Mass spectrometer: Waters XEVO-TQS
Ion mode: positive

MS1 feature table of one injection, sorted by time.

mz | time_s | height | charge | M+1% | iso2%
181.587 | 260 | 7.6e6 | - | - | -
55.809 | 260 | 7.4e6 | - | - | -
55.745 | 260 | 7.2e6 | - | - | -
178.386 | 260 | 7.1e6 | - | - | -
144.316 | 260 | 6.9e6 | - | - | -
56.321 | 260 | 6.7e6 | - | - | -
180.307 | 260 | 6.5e6 | - | - | -
164.169 | 260 | 6.0e6 | - | - | -
55.488 | 260 | 4.8e6 | - | - | -
222.187 | 260 | 4.7e6 | - | - | -
56.385 | 260 | 4.5e6 | - | - | -
222.123 | 260 | 4.4e6 | - | - | -
221.803 | 260 | 4.3e6 | - | - | -
221.931 | 260 | 4.3e6 | - | - | -
143.420 | 260 | 4.0e6 | - | - | -
222.059 | 260 | 4.0e6 | - | - | -
337.575 | 260 | 3.6e6 | - | - | -
149.696 | 260 | 3.6e6 | - | - | -
128.562 | 260 | 3.6e6 | - | - | -
128.947 | 260 | 3.5e6 | - | - | -
227.694 | 260 | 3.5e6 | - | - | -
143.484 | 260 | 3.5e6 | - | - | -
221.739 | 260 | 3.4e6 | - | - | -
58.306 | 260 | 3.4e6 | - | - | -
61.060 | 260 | 3.2e6 | - | - | -
125.360 | 260 | 2.8e6 | - | - | -
82.964 | 260 | 2.7e6 | - | - | -
150.464 | 260 | 2.6e6 | - | - | -
129.075 | 260 | 2.6e6 | - | - | -
188.504 | 260 | 2.5e6 | - | - | -
82.772 | 260 | 2.3e6 | - | - | -
117.995 | 260 | 2.3e6 | - | - | -
145.469 | 262 | 1.4e7 | - | - | -
56.065 | 262 | 8.2e6 | - | - | -
110.887 | 262 | 6.9e6 | - | - | -
221.995 | 262 | 3.9e6 | - | - | -
144.124 | 262 | 3.7e6 | - | - | -
158.149 | 262 | 3.4e6 | - | - | -
177.873 | 262 | 2.6e6 | - | - | -
111.463 | 262 | 2.3e6 | - | - | -
184.213 | 264 | 6.2e6 | - | - | -
188.888 | 264 | 3.9e6 | - | - | -
453.787 | 264 | 3.9e6 | - | - | -
110.759 | 264 | 3.5e6 | - | - | -
187.863 | 264 | 2.8e6 | - | - | -
140.026 | 268 | 8.9e6 | - | - | -
139.834 | 268 | 7.5e6 | - | - | -
139.770 | 268 | 7.3e6 | - | - | -
270.085 | 268 | 7.1e6 | - | - | -
452.827 | 268 | 3.4e6 | - | - | -
187.799 | 268 | 2.4e6 | - | - | -
204.961 | 268 | 2.3e6 | - | - | -
139.962 | 270 | 8.4e6 | - | - | -
200.030 | 270 | 3.2e6 | - | - | -
280.331 | 272 | 3.4e6 | - | - | -
280.203 | 272 | 2.6e6 | - | - | -
173.967 | 272 | 2.0e6 | - | - | -
150.272 | 274 | 3.7e6 | - | - | -
250.939 | 274 | 2.7e6 | - | - | -
226.221 | 274 | 2.5e6 | - | - | -
267.396 | 276 | 3.0e6 | - | - | -
511.282 | 276 | 2.9e6 | - | - | -
187.927 | 276 | 2.9e6 | - | - | -
188.760 | 276 | 2.8e6 | - | - | -
147.967 | 276 | 2.5e6 | - | - | -
60.164 | 278 | 2.2e7 | - | - | -
59.779 | 278 | 2.2e7 | - | - | -
60.292 | 278 | 2.0e7 | - | - | -
179.538 | 278 | 1.4e7 | - | - | -
147.454 | 278 | 1.3e7 | - | - | -
60.356 | 278 | 1.3e7 | - | - | -
181.587 | 278 | 7.8e6 | - | - | -
180.371 | 278 | 7.6e6 | - | - | -
60.420 | 278 | 7.1e6 | - | - | -
55.552 | 278 | 6.9e6 | - | - | -
181.844 | 278 | 5.3e6 | - | - | -
453.659 | 278 | 4.4e6 | - | - | -
222.187 | 278 | 3.9e6 | - | - | -
178.193 | 278 | 3.8e6 | - | - | -
83.156 | 278 | 3.7e6 | - | - | -
143.420 | 278 | 3.5e6 | - | - | -
270.469 | 278 | 3.2e6 | - | - | -
188.183 | 278 | 3.0e6 | - | - | -
280.395 | 278 | 2.9e6 | - | - | -
178.001 | 278 | 2.8e6 | - | - | -
125.104 | 278 | 2.3e6 | - | - | -
58.755 | 280 | 4.4e7 | - | - | -
59.972 | 280 | 2.5e7 | - | - | -
59.908 | 280 | 2.4e7 | - | - | -
59.844 | 280 | 2.2e7 | - | - | -
58.563 | 280 | 2.2e7 | - | - | -
60.228 | 280 | 2.1e7 | - | - | -
59.651 | 280 | 2.0e7 | - | - | -
59.587 | 280 | 1.9e7 | - | - | -
144.316 | 280 | 1.1e7 | - | - | -
56.193 | 280 | 9.4e6 | - | - | -
56.321 | 280 | 7.8e6 | - | - | -
144.252 | 280 | 7.5e6 | - | - | -
173.519 | 280 | 7.4e6 | - | - | -
189.080 | 280 | 4.6e6 | - | - | -
221.995 | 280 | 4.3e6 | - | - | -
82.964 | 280 | 4.1e6 | - | - | -
58.306 | 280 | 4.0e6 | - | - | -
453.915 | 280 | 3.6e6 | - | - | -
82.772 | 280 | 3.6e6 | - | - | -
129.267 | 280 | 3.3e6 | - | - | -
142.715 | 280 | 3.2e6 | - | - | -
189.400 | 280 | 2.9e6 | - | - | -
188.824 | 280 | 2.7e6 | - | - | -
453.979 | 280 | 2.7e6 | - | - | -
129.843 | 280 | 2.4e6 | - | - | -
129.331 | 280 | 2.3e6 | - | - | -
59.139 | 282 | 4.3e7 | - | - | -
58.819 | 282 | 4.0e7 | - | - | -
59.267 | 282 | 3.8e7 | - | - | -
58.691 | 282 | 3.8e7 | - | - | -
59.331 | 282 | 3.7e7 | - | - | -
59.395 | 282 | 2.6e7 | - | - | -
60.100 | 282 | 2.3e7 | - | - | -
145.469 | 282 | 2.2e7 | - | - | -
58.499 | 282 | 1.6e7 | - | - | -
59.459 | 282 | 1.2e7 | - | - | -
56.065 | 282 | 1.2e7 | - | - | -
55.937 | 282 | 1.1e7 | - | - | -
55.745 | 282 | 1.0e7 | - | - | -
55.809 | 282 | 9.4e6 | - | - | -
56.257 | 282 | 9.0e6 | - | - | -
58.434 | 282 | 8.6e6 | - | - | -
55.681 | 282 | 7.4e6 | - | - | -
164.041 | 282 | 7.2e6 | - | - | -
111.271 | 282 | 6.5e6 | - | - | -
111.399 | 282 | 5.5e6 | - | - | -
110.823 | 282 | 5.2e6 | - | - | -
222.123 | 282 | 4.4e6 | - | - | -
221.803 | 282 | 4.4e6 | - | - | -
222.315 | 282 | 4.2e6 | - | - | -
453.851 | 282 | 3.8e6 | - | - | -
173.711 | 282 | 3.6e6 | - | - | -
73.934 | 282 | 3.4e6 | - | - | -
60.932 | 282 | 3.3e6 | - | - | -
83.220 | 282 | 3.2e6 | - | - | -
60.868 | 282 | 3.0e6 | - | - | -
60.996 | 282 | 3.0e6 | - | - | -
337.639 | 282 | 3.0e6 | - | - | -
226.413 | 282 | 2.9e6 | - | - | -
147.711 | 282 | 2.9e6 | - | - | -
143.996 | 282 | 2.9e6 | - | - | -
174.159 | 282 | 2.6e6 | - | - | -
82.708 | 282 | 2.6e6 | - | - | -
128.690 | 282 | 2.5e6 | - | - | -
56.129 | 284 | 1.2e7 | - | - | -
336.999 | 284 | 5.0e6 | - | - | -
128.562 | 284 | 4.5e6 | - | - | -
222.251 | 284 | 3.9e6 | - | - | -
128.626 | 284 | 3.6e6 | - | - | -
222.443 | 284 | 3.1e6 | - | - | -
130.227 | 284 | 2.4e6 | - | - | -
453.595 | 287 | 4.3e6 | - | - | -
178.065 | 287 | 3.5e6 | - | - | -
285.325 | 287 | 3.0e6 | - | - | -
138.617 | 287 | 2.7e6 | - | - | -
453.467 | 289 | 5.3e6 | - | - | -
452.763 | 289 | 2.2e6 | - | - | -
139.898 | 291 | 8.0e6 | - | - | -
139.962 | 291 | 7.9e6 | - | - | -
140.026 | 291 | 6.8e6 | - | - | -
140.090 | 291 | 6.0e6 | - | - | -
235.122 | 291 | 3.8e6 | - | - | -
235.058 | 291 | 2.6e6 | - | - | -
284.877 | 291 | 2.5e6 | - | - | -
140.346 | 293 | 3.8e6 | - | - | -
238.004 | 293 | 3.7e6 | - | - | -
337.511 | 293 | 3.2e6 | - | - | -
195.099 | 293 | 3.1e6 | - | - | -
254.397 | 295 | 8.7e6 | - | - | -
254.205 | 295 | 8.3e6 | - | - | -
254.013 | 295 | 7.7e6 | - | - | -
254.269 | 295 | 7.2e6 | - | - | -
253.821 | 295 | 5.6e6 | - | - | -
253.757 | 295 | 5.0e6 | - | - | -
265.859 | 295 | 2.7e6 | - | - | -
194.971 | 295 | 2.6e6 | - | - | -
285.581 | 295 | 2.1e6 | - | - | -
254.461 | 297 | 1.1e7 | - | - | -
254.141 | 297 | 7.5e6 | - | - | -
254.077 | 297 | 7.3e6 | - | - | -
254.333 | 297 | 7.2e6 | - | - | -
253.949 | 297 | 7.2e6 | - | - | -
253.885 | 297 | 7.0e6 | - | - | -
254.589 | 297 | 5.3e6 | - | - | -
254.525 | 297 | 5.2e6 | - | - | -
254.653 | 297 | 4.2e6 | - | - | -
266.115 | 297 | 3.2e6 | - | - | -
235.314 | 297 | 2.9e6 | - | - | -
162.056 | 299 | 1.4e7 | - | - | -
161.927 | 299 | 1.3e7 | - | - | -
172.878 | 299 | 8.2e6 | - | - | -
162.504 | 299 | 5.6e6 | - | - | -
173.647 | 299 | 5.3e6 | - | - | -
138.745 | 299 | 5.2e6 | - | - | -
150.208 | 299 | 4.4e6 | - | - | -
150.080 | 299 | 4.2e6 | - | - | -
149.760 | 299 | 4.2e6 | - | - | -
149.824 | 299 | 4.1e6 | - | - | -
164.361 | 299 | 4.0e6 | - | - | -
222.187 | 299 | 3.8e6 | - | - | -
195.356 | 299 | 3.8e6 | - | - | -
251.003 | 299 | 3.6e6 | - | - | -
73.998 | 299 | 3.5e6 | - | - | -
195.164 | 299 | 3.4e6 | - | - | -
195.228 | 299 | 3.3e6 | - | - | -
280.331 | 299 | 3.2e6 | - | - | -
164.425 | 299 | 3.2e6 | - | - | -
189.272 | 299 | 3.0e6 | - | - | -
188.952 | 299 | 2.3e6 | - | - | -
145.469 | 301 | 3.2e7 | - | - | -
59.715 | 301 | 1.9e7 | - | - | -
59.651 | 301 | 1.7e7 | - | - | -
179.538 | 301 | 1.4e7 | - | - | -
55.937 | 301 | 1.2e7 | - | - | -
161.607 | 301 | 1.2e7 | - | - | -
162.184 | 301 | 1.2e7 | - | - | -
56.129 | 301 | 1.1e7 | - | - | -
179.602 | 301 | 9.6e6 | - | - | -
56.321 | 301 | 9.6e6 | - | - | -
58.370 | 301 | 6.6e6 | - | - | -
128.242 | 301 | 6.1e6 | - | - | -
128.370 | 301 | 5.7e6 | - | - | -
143.036 | 301 | 5.5e6 | - | - | -
222.123 | 301 | 4.4e6 | - | - | -
127.666 | 301 | 4.0e6 | - | - | -
148.287 | 301 | 3.7e6 | - | - | -
143.484 | 301 | 3.7e6 | - | - | -
142.715 | 301 | 3.5e6 | - | - | -
280.267 | 301 | 3.4e6 | - | - | -
234.994 | 301 | 3.2e6 | - | - | -
184.533 | 301 | 3.1e6 | - | - | -
270.469 | 301 | 3.0e6 | - | - | -
60.804 | 301 | 2.9e6 | - | - | -
266.051 | 301 | 2.8e6 | - | - | -
285.005 | 301 | 2.7e6 | - | - | -
58.819 | 303 | 4.7e7 | - | - | -
59.972 | 303 | 2.1e7 | - | - | -
59.587 | 303 | 1.8e7 | - | - | -
60.292 | 303 | 1.7e7 | - | - | -
59.523 | 303 | 1.3e7 | - | - | -
128.498 | 303 | 6.0e6 | - | - | -
143.164 | 303 | 5.9e6 | - | - | -
453.851 | 303 | 4.4e6 | - | - | -
147.775 | 303 | 4.4e6 | - | - | -
58.306 | 303 | 4.2e6 | - | - | -
195.292 | 303 | 3.9e6 | - | - | -
198.878 | 303 | 3.7e6 | - | - | -
178.257 | 303 | 3.4e6 | - | - | -
74.254 | 303 | 3.1e6 | - | - | -
130.099 | 303 | 3.1e6 | - | - | -
194.843 | 303 | 3.0e6 | - | - | -
239.285 | 303 | 2.6e6 | - | - | -
59.075 | 305 | 5.0e7 | - | - | -
59.139 | 305 | 5.0e7 | - | - | -
59.203 | 305 | 5.0e7 | - | - | -
58.947 | 305 | 5.0e7 | - | - | -
58.883 | 305 | 4.6e7 | - | - | -
58.691 | 305 | 4.2e7 | - | - | -
59.331 | 305 | 4.1e7 | - | - | -
59.395 | 305 | 2.6e7 | - | - | -
59.908 | 305 | 2.2e7 | - | - | -
60.164 | 305 | 2.1e7 | - | - | -
60.100 | 305 | 2.0e7 | - | - | -
58.499 | 305 | 1.6e7 | - | - | -
59.459 | 305 | 1.5e7 | - | - | -
144.316 | 305 | 1.4e7 | - | - | -
60.356 | 305 | 1.3e7 | - | - | -
56.001 | 305 | 1.3e7 | - | - | -
56.065 | 305 | 1.3e7 | - | - | -
55.809 | 305 | 1.2e7 | - | - | -
55.681 | 305 | 1.2e7 | - | - | -
55.745 | 305 | 1.2e7 | - | - | -
58.434 | 305 | 1.0e7 | - | - | -
144.252 | 305 | 1.0e7 | - | - | -
147.519 | 305 | 8.5e6 | - | - | -
173.326 | 305 | 8.2e6 | - | - | -
55.616 | 305 | 8.0e6 | - | - | -
163.913 | 305 | 6.1e6 | - | - | -
180.371 | 305 | 6.0e6 | - | - | -
55.488 | 305 | 5.6e6 | - | - | -
148.223 | 305 | 4.8e6 | - | - | -
184.469 | 305 | 4.3e6 | - | - | -
221.931 | 305 | 4.1e6 | - | - | -
222.315 | 305 | 4.0e6 | - | - | -
221.803 | 305 | 3.7e6 | - | - | -
280.075 | 305 | 3.6e6 | - | - | -
83.284 | 305 | 3.5e6 | - | - | -
279.946 | 305 | 3.5e6 | - | - | -
199.262 | 305 | 3.4e6 | - | - | -
55.424 | 305 | 2.8e6 | - | - | -
265.603 | 305 | 2.7e6 | - | - | -
164.489 | 305 | 2.7e6 | - | - | -
162.312 | 307 | 1.1e7 | - | - | -
144.124 | 307 | 6.0e6 | - | - | -
163.528 | 307 | 5.0e6 | - | - | -
83.092 | 307 | 4.8e6 | - | - | -
182.356 | 307 | 3.5e6 | - | - | -
183.701 | 307 | 3.4e6 | - | - | -
239.028 | 307 | 3.4e6 | - | - | -
236.467 | 307 | 3.2e6 | - | - | -
188.119 | 307 | 2.9e6 | - | - | -
250.811 | 307 | 2.7e6 | - | - | -
171.085 | 307 | 2.4e6 | - | - | -
267.460 | 309 | 6.2e6 | - | - | -
143.100 | 309 | 5.1e6 | - | - | -
336.935 | 309 | 4.4e6 | - | - | -
267.588 | 311 | 6.8e6 | - | - | -
269.637 | 311 | 6.7e6 | - | - | -
269.765 | 311 | 6.5e6 | - | - | -
140.090 | 311 | 6.0e6 | - | - | -
269.573 | 311 | 5.7e6 | - | - | -
267.524 | 313 | 7.0e6 | - | - | -
139.962 | 313 | 6.7e6 | - | - | -
269.445 | 313 | 5.2e6 | - | - | -
139.834 | 313 | 4.9e6 | - | - | -
139.577 | 313 | 4.4e6 | - | - | -
280.203 | 313 | 3.5e6 | - | - | -
265.795 | 313 | 3.1e6 | - | - | -
149.696 | 313 | 2.8e6 | - | - | -
285.069 | 313 | 2.3e6 | - | - | -
269.701 | 315 | 6.5e6 | - | - | -
139.513 | 315 | 5.3e6 | - | - | -
452.827 | 315 | 3.0e6 | - | - | -
233.393 | 317 | 5.7e6 | - | - | -
270.405 | 317 | 5.2e6 | - | - | -
270.213 | 319 | 6.6e6 | - | - | -
337.127 | 319 | 3.8e6 | - | - | -
285.389 | 319 | 2.7e6 | - | - | -
59.844 | 321 | 2.3e7 | - | - | -
268.292 | 321 | 1.3e7 | - | - | -
268.420 | 321 | 1.3e7 | - | - | -
267.972 | 321 | 1.2e7 | - | - | -
267.908 | 321 | 1.2e7 | - | - | -
268.228 | 321 | 1.2e7 | - | - | -
267.844 | 321 | 1.1e7 | - | - | -
268.484 | 321 | 9.2e6 | - | - | -
268.548 | 321 | 9.0e6 | - | - | -
83.284 | 321 | 5.5e6 | - | - | -
209.252 | 321 | 5.1e6 | - | - | -
83.348 | 321 | 4.7e6 | - | - | -
222.123 | 321 | 4.2e6 | - | - | -
138.809 | 321 | 4.2e6 | - | - | -
209.444 | 321 | 3.9e6 | - | - | -
74.190 | 321 | 3.8e6 | - | - | -
129.203 | 321 | 3.7e6 | - | - | -
268.805 | 321 | 3.6e6 | - | - | -
188.375 | 321 | 3.5e6 | - | - | -
189.272 | 321 | 3.4e6 | - | - | -
208.932 | 321 | 3.1e6 | - | - | -
58.947 | 323 | 5.4e7 | - | - | -
59.139 | 323 | 5.3e7 | - | - | -
59.075 | 323 | 5.2e7 | - | - | -
59.011 | 323 | 5.1e7 | - | - | -
58.819 | 323 | 5.0e7 | - | - | -
58.883 | 323 | 4.9e7 | - | - | -
58.755 | 323 | 4.8e7 | - | - | -
59.267 | 323 | 4.3e7 | - | - | -
59.331 | 323 | 4.3e7 | - | - | -
58.627 | 323 | 4.0e7 | - | - | -
58.691 | 323 | 4.0e7 | - | - | -
58.563 | 323 | 2.9e7 | - | - | -
58.499 | 323 | 1.9e7 | - | - | -
59.779 | 323 | 1.9e7 | - | - | -
60.292 | 323 | 1.7e7 | - | - | -
144.316 | 323 | 1.7e7 | - | - | -
60.228 | 323 | 1.5e7 | - | - | -
59.587 | 323 | 1.4e7 | - | - | -
56.193 | 323 | 1.3e7 | - | - | -
268.356 | 323 | 1.3e7 | - | - | -
268.164 | 323 | 1.3e7 | - | - | -
144.252 | 323 | 1.2e7 | - | - | -
179.538 | 323 | 9.7e6 | - | - | -
236.019 | 323 | 9.7e6 | - | - | -
268.612 | 323 | 9.4e6 | - | - | -
267.716 | 323 | 9.2e6 | - | - | -
268.676 | 323 | 7.1e6 | - | - | -
208.867 | 323 | 6.4e6 | - | - | -
83.092 | 323 | 6.1e6 | - | - | -
162.440 | 323 | 6.1e6 | - | - | -
270.277 | 323 | 5.8e6 | - | - | -
82.836 | 323 | 5.8e6 | - | - | -
83.156 | 323 | 5.2e6 | - | - | -
221.995 | 323 | 5.0e6 | - | - | -
268.741 | 323 | 4.8e6 | - | - | -
209.060 | 323 | 4.5e6 | - | - | -
74.126 | 323 | 4.2e6 | - | - | -
83.412 | 323 | 4.1e6 | - | - | -
178.321 | 323 | 3.9e6 | - | - | -
189.208 | 323 | 3.9e6 | - | - | -
208.803 | 323 | 3.5e6 | - | - | -
199.134 | 323 | 3.2e6 | - | - | -
238.004 | 323 | 3.2e6 | - | - | -
195.035 | 323 | 3.1e6 | - | - | -
209.124 | 323 | 3.0e6 | - | - | -
